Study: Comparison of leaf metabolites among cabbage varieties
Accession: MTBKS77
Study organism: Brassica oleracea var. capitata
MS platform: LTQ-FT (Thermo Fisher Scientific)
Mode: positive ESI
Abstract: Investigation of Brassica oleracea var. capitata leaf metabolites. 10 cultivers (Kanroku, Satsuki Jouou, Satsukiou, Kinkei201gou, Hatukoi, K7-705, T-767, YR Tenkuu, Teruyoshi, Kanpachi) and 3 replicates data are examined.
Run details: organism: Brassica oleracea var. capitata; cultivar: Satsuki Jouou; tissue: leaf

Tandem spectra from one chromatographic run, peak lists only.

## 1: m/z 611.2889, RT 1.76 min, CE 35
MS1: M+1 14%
195.1487:1254 196.1693:628 236.2181:559 237.1572:376 365.2350:569 366.2319:1330 367.2501:352 368.2790:682 369.2405:771 397.3431:4416 398.2869:8686 399.2676:1510 436.1895:557 437.1852:1295 448.2237:4462 449.2063:9999 450.1998:1860 578.1929:2729 579.2740:739 593.2458:453

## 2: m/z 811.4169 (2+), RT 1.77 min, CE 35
665.8633:781 666.5172:678 680.1622:4946 681.0105:668 722.6685:1105 727.6665:316 736.6538:9999 737.5283:1373 788.1685:1409 788.9739:475 793.4635:986 801.7651:465 994.4515:344 1065.4597:608 1066.4143:430 1164.5205:1421 1165.5663:1077 1166.5867:314 1221.5747:660 1222.6008:455

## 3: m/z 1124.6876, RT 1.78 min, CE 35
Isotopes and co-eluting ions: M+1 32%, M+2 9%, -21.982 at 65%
994.5671:374 995.6523:617 1038.7002:334 1065.6443:5278 1066.6130:9999 1096.5901:402 1105.5626:1016 1106.6189:2409

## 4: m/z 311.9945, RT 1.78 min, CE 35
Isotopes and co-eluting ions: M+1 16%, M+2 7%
176.9469:532 179.0389:309 203.9343:2448 206.0225:881 209.1752:353 210.1322:520 211.1423:586 245.1291:420 246.0491:6113 247.1060:1666 248.1274:3152 249.1182:472 269.8855:5507 283.1237:1252 283.9774:9999

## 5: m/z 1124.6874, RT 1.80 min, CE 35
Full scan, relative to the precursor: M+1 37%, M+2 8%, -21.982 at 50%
994.5298:570 995.6367:679 1038.6088:388 1065.6348:7055 1066.6115:9999 1096.6399:310 1105.6420:1620 1106.6013:2610

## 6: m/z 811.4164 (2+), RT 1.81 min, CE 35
666.0803:1577 680.1323:5439 681.0246:1197 722.7009:1666 728.1514:845 736.2465:4011 736.9882:9999 737.9255:411 787.8511:576 788.5172:1703 793.3275:793 794.1018:853 801.7927:460 994.5520:444 1065.5057:843 1066.4631:515 1164.5226:1304 1165.5330:1661 1166.6787:583 1221.6923:649 1222.6188:643 1223.6901:308

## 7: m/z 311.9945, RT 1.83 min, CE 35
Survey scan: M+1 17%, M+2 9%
177.0548:675 203.9680:1717 206.0231:807 209.2539:419 210.0885:443 211.1865:564 246.0547:5590 247.0520:1509 248.0482:2961 249.1817:355 269.9319:5717 283.1714:1179 283.9904:9999

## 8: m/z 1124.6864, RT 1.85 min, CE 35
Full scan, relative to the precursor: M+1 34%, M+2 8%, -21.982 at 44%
994.4901:426 995.6107:671 1038.6876:319 1065.5935:4458 1066.6252:9999 1096.8169:352 1105.7976:1377 1106.6857:2346

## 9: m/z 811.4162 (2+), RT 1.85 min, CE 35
665.7922:620 666.4991:1158 680.0516:4902 680.8987:1233 722.3842:545 723.0609:1166 728.4763:333 736.6445:9999 737.5010:2129 788.1171:1781 788.9277:468 793.2576:911 794.1057:300 801.7875:503 994.4083:398 1065.4684:690 1066.4443:550 1164.5193:1644 1165.5699:1142 1166.5978:365 1221.6108:531 1222.5905:627

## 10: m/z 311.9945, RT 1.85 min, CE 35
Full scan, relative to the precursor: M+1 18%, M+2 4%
177.0934:489 203.9959:1742 205.9695:956 209.0790:458 210.1307:475 211.0688:451 241.9061:347 246.0591:5419 247.0765:1043 248.1404:3037 249.0815:543 269.9085:5043 283.9337:9999

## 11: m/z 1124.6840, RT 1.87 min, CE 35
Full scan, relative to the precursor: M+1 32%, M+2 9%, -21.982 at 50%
994.5809:342 995.5811:618 1065.6460:4797 1066.6238:9999 1096.6692:384 1105.7397:1335 1106.6362:2262

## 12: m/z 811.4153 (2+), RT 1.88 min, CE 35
538.0464:348 666.3290:1200 680.2506:5468 681.0485:1037 722.7469:1362 727.7811:374 736.3356:2477 736.9928:9999 737.9316:685 788.4150:2104 793.2380:668 794.0562:608 801.8113:545 995.5019:464 1065.4725:964 1066.4598:496 1164.5007:1059 1165.4891:1533 1166.5167:597 1221.5875:424 1222.5654:620

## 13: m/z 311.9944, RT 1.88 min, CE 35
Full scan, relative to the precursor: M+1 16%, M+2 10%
177.0251:493 204.0182:1815 205.9124:1048 210.0786:535 211.1609:548 226.9229:307 246.0499:4941 247.0335:1467 248.0264:3020 249.1130:556 269.9651:5517 283.0334:1107 284.0047:9999

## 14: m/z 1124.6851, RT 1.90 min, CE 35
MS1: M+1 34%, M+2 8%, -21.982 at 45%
994.5750:799 995.5791:685 1037.6812:312 1038.7000:405 1065.6707:9545 1066.6359:9999 1095.6729:377 1096.7480:327 1105.7098:2220 1106.6428:2585

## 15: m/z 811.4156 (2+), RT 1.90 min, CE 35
308.1967:311 666.1571:1328 679.8420:2252 680.4937:3628 722.6141:1141 723.5413:398 727.6741:367 728.3353:395 736.6618:9999 737.4152:2121 788.2206:1787 788.9521:748 793.1718:715 794.0118:446 802.1688:391 994.4168:344 1065.4816:549 1066.5291:625 1164.5867:1476 1165.6077:1359 1166.5823:479 1221.5728:556 1222.5273:572

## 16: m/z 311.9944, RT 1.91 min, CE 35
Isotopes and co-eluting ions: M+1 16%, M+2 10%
177.1055:581 204.0424:1628 206.0858:875 209.0939:475 210.1257:644 211.1694:388 246.0300:6132 247.1996:1307 248.0534:2700 249.0948:468 269.9830:5434 283.9074:9999

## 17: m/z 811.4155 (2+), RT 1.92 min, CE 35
308.2383:436 456.2025:391 538.3467:320 666.0944:2326 667.0018:302 680.1130:8847 681.0062:1035 722.6660:2308 723.4898:445 727.6840:576 728.4626:406 736.2963:9994 736.9959:9999 788.1489:3479 788.9861:448 792.8589:438 793.5687:1500 801.6766:806 994.4986:675 995.4954:315 1065.5039:1290 1066.4932:726 1164.5178:2712 1165.5623:1704 1166.5264:472 1221.5815:1020 1222.5807:845

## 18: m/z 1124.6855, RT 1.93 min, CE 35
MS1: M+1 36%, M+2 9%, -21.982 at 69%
994.6301:405 995.5928:760 1038.6404:401 1065.6453:5517 1066.6416:9999 1105.7087:1339 1106.7096:2489

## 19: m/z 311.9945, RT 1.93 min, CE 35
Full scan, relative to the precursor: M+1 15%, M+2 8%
177.0489:705 182.0725:433 203.9897:2018 206.0623:749 208.1845:303 209.1354:316 210.1965:514 211.1390:766 246.0607:6581 247.0556:1399 248.0385:3374 249.0095:487 269.8716:6308 282.3527:366 283.3221:884 284.1071:9999

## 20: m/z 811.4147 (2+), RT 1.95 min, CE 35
666.1577:1221 666.8942:379 679.8868:2213 680.5114:3994 722.7834:1218 727.8080:555 728.6109:329 736.6476:9999 737.4821:2522 787.7819:496 788.5891:1960 793.2111:690 794.0041:659 801.9198:549 994.3542:329 1065.5232:507 1066.5093:784 1164.5024:1174 1165.4924:1551 1166.5986:496 1221.5751:617 1222.5004:606

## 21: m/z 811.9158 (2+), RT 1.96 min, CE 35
666.2672:1467 666.9888:673 680.2651:4892 681.0391:2876 722.8135:1395 723.5880:836 728.4467:559 736.7748:9999 737.5129:6118 780.1331:318 788.5384:2494 789.4507:575 793.6350:1041 794.6118:438 802.3443:906 994.4305:370 995.5286:473 1065.6133:539 1066.5309:667 1067.4678:407 1164.6685:1262 1165.5696:2224 1166.5442:1032 1222.5779:869 1223.5743:565

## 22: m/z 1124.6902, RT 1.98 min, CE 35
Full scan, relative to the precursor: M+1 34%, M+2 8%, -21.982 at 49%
995.5891:770 1038.6755:380 1065.6635:3134 1066.6550:9999 1096.6460:420 1105.8740:959 1106.6714:1968

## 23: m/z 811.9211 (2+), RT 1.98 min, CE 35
666.1841:1443 666.9014:895 680.3205:5903 681.0776:2236 722.8161:1200 723.5308:865 728.6988:383 736.7377:9999 737.4634:7436 738.4175:358 788.6147:2971 789.5046:685 793.7169:1123 794.4576:679 802.2208:1090 994.5159:357 995.5235:393 1065.4170:480 1066.4940:627 1067.5237:358 1164.6350:1232 1165.5527:1717 1166.5221:1202 1222.6305:730 1223.6367:503

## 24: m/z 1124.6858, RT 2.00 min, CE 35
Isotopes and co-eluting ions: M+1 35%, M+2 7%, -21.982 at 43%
994.5795:645 995.6062:621 1037.6420:313 1038.6438:429 1065.6621:8383 1066.6423:9999 1095.6265:328 1096.6788:371 1105.6641:2137 1106.6342:2362

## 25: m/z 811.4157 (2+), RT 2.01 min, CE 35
665.8260:552 666.5538:1063 680.0806:4504 680.9023:683 681.5247:337 722.6194:914 727.9319:512 736.6680:9999 737.5410:1632 788.1649:1688 788.9744:502 793.5548:593 801.6696:322 1065.3914:619 1066.4437:597 1164.5168:1213 1165.4873:1247 1166.5620:352 1221.5977:459 1222.5122:586

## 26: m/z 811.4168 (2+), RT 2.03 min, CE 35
308.2000:388 666.2198:1035 666.9146:576 679.9200:1510 680.5412:4970 722.9946:1601 736.7482:9999 737.4225:3083 788.3814:1938 789.1255:799 793.5738:970 802.0473:398 994.4985:365 995.5334:539 1065.3954:488 1066.4579:576 1164.5576:813 1165.6099:1478 1166.5017:597 1221.8831:395 1222.7065:597

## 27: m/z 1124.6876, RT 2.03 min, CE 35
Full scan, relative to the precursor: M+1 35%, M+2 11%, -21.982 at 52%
994.6157:438 995.7104:658 1038.5779:405 1065.6433:5292 1066.6257:9999 1096.5737:330 1105.7668:1334 1106.6284:2095

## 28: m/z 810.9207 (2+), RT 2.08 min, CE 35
666.0919:1300 679.8104:3025 680.4966:2756 722.6330:1401 727.8502:567 736.5687:9999 737.4503:596 787.8569:1045 788.5309:1054 793.1210:834 794.0284:420 994.4096:476 1065.4800:893 1066.4971:403 1164.5737:1592 1165.5564:956 1221.5864:795 1222.5806:531

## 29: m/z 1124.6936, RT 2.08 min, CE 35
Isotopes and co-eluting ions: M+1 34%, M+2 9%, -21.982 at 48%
994.6721:381 995.7177:742 1038.7063:322 1065.7385:5610 1066.6113:9999 1096.6301:367 1105.7610:1073 1106.6455:2986

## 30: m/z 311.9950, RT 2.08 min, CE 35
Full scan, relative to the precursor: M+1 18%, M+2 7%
176.9243:555 179.0967:322 204.0272:1727 206.0947:875 210.1211:540 211.0890:567 246.0464:5595 247.0920:1161 248.0437:2988 249.1761:394 269.9208:5161 283.9334:9999
